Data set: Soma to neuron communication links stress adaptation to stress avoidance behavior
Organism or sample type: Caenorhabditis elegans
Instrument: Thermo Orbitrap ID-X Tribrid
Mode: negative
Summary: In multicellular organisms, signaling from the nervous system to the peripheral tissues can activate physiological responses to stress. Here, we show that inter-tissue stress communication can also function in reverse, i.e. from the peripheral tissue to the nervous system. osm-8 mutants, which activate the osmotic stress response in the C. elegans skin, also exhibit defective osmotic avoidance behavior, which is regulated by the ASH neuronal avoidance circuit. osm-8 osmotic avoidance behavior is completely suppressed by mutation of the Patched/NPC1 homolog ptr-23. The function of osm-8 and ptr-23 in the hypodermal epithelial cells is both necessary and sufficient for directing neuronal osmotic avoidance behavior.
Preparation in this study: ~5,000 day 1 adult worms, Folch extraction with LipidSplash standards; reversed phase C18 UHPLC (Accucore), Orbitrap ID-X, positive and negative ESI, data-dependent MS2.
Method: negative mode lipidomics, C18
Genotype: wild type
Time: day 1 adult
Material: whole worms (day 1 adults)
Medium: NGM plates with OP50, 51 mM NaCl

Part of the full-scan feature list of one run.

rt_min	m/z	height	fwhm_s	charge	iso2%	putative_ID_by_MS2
17.18	652.5880	1.5e7	8	1	11
17.18	742.5746	1.3e7	8	1	11
17.18	872.6816	2.1e6	8	1	-	C49H94NO11-
17.18	685.5415	1.9e6	6	1	-
17.18	718.5745	1.7e6	8	1	-
17.18	655.5626	1.3e6	6	1	-
17.18	824.5777	4.9e5	9	1	-
17.20	658.5542	2.3e6	11	1	34
17.20	1366.1593	1.8e6	6	1	44
17.20	682.5598	1.0e6	8	1	-
17.20	682.5681	7.7e5	6	1	-
17.20	810.6011	5.1e5	8	1	-	PE 41:3, C46H86NO8P [M-H]-
17.20	592.5661	5.0e5	6	-	-
17.23	682.5983	1.5e8	8	1	10	C41H80NO6-
17.23	622.5774	4.3e7	8	1	9	C39H76NO4-
17.23	685.5726	1.3e7	9	1	11
17.23	1306.1831	5.3e6	6	1	44
17.23	782.5594	4.0e6	9	1	16
17.23	723.6133	3.1e6	8	1	15	C44H83O7-
17.23	764.6011	2.5e6	9	1	13
17.23	744.6134	2.0e6	9	1	23
17.23	1246.1618	1.9e6	6	1	46
17.23	889.6998	1.4e6	9	1	-	C49H98N2O9P-
17.23	668.5828	1.2e6	8	1	-	C40H78NO6-
17.23	768.6346	8.2e5	9	1	-
17.23	782.6499	5.0e5	9	1	-
17.25	727.5719	2.1e6	11	1	16
17.25	736.5698	1.2e6	9	1	15
17.25	717.5666	6.0e5	8	-	-
17.30	859.6894	3.3e6	8	1	15	C48H96N2O8P-
17.30	739.6449	1.1e6	5	1	-
17.33	714.6245	6.5e6	6	1	12	C42H84NO7-
17.33	654.6035	2.9e6	6	1	9	C40H80NO5-
17.33	741.6609	1.3e6	6	1	11
17.33	753.6238	1.2e6	6	1	-
17.33	717.5989	1.1e6	8	1	11
17.35	755.6396	7.8e6	6	1	14
17.35	527.4464	1.3e6	8	1	-
17.35	423.4202	9.5e5	8	1	-
17.35	768.5912	5.9e5	8	1	-
17.35	708.6141	4.9e5	9	1	-	C43H82NO6-
17.38	872.6818	1.8e7	6	1	17	C49H94NO11-
17.38	812.6600	2.6e6	6	1	13	C47H90NO9-
17.38	772.5850	2.0e6	8	1	14	PE 38:1, C43H84NO8P [M-H]-
17.38	875.6563	1.5e6	6	1	15
17.38	954.6846	8.3e5	9	1	21
17.38	848.6371	6.5e5	8	1	35
17.40	744.5908	8.0e6	8	1	14
17.40	742.5748	4.5e6	6	1	-
17.40	652.5880	1.1e6	6	1	-
17.40	667.5513	8.9e5	11	1	10
17.43	889.6998	3.1e6	8	1	17	C49H98N2O9P-
17.48	798.6006	2.9e6	8	1	14	PE 40:2, C45H86NO8P [M-H]-
17.51	904.7081	1.4e6	6	1	18	C50H98NO12-
17.56	727.5722	2.0e6	8	1	25
17.56	921.7263	9.6e5	9	1	18
17.56	666.6037	7.6e5	8	1	-
17.56	770.6058	5.5e5	9	1	13
17.58	696.6140	6.2e6	6	1	11	C42H82NO6-
17.58	744.5905	5.0e6	8	1	14
17.58	679.5511	1.7e6	11	1	11
17.58	636.5928	1.7e6	6	1	-
17.58	699.5885	1.3e6	6	1	-
17.58	672.5697	4.9e5	6	-	-
17.63	654.6037	4.8e6	8	1	12	C40H80NO5-
17.63	657.5782	6.6e5	8	1	-
17.66	728.6402	2.2e6	8	1	13	C41H83NO5 [M+CH3COO]-
17.68	731.6146	5.2e5	6	-	-
17.71	756.5900	3.4e6	8	1	11
17.71	786.6006	2.8e6	8	1	14
17.71	684.6141	2.0e6	8	1	13
17.71	886.6973	1.7e6	6	1	-	C50H96NO11-
17.71	824.6160	5.3e5	8	1	-	PE 42:3, C47H88NO8P [M-H]-
17.76	666.6038	7.6e7	8	1	11
17.76	669.5781	6.8e6	8	1	10
17.76	766.5646	2.4e6	8	1	20
17.76	606.5819	2.2e6	8	1	-	C39H76NO3-
17.76	1274.1934	1.4e6	5	1	44
17.76	728.6191	1.4e6	6	1	12
17.76	642.5592	1.3e6	8	1	29
17.76	652.5879	9.1e5	6	1	-
17.76	748.6061	7.5e5	8	1	-
17.76	720.5750	6.0e5	8	1	-	C41H77F3NO5-
17.79	696.6140	4.8e7	6	1	10	C42H82NO6-
17.79	636.5930	1.3e7	6	1	11
17.79	699.5883	5.8e6	8	1	14
17.79	437.4359	1.9e6	6	1	-
17.79	796.5751	1.7e6	8	1	18
17.79	778.6167	1.7e6	6	1	-
17.79	1304.2041	1.4e6	6	1	46
17.79	672.5699	1.2e6	9	1	34
17.79	758.6291	1.1e6	8	1	17
17.79	1335.2177	7.4e5	6	-	-
17.79	750.5855	6.0e5	8	1	-
17.79	782.6504	5.6e5	6	1	-
17.79	682.5984	5.5e5	8	1	-
17.81	693.5667	2.8e6	11	1	11
17.86	728.6404	2.8e7	6	1	11	C41H83NO5 [M+CH3COO]-
17.86	668.6196	1.1e7	5	1	12
17.86	731.6146	4.7e6	8	1	13
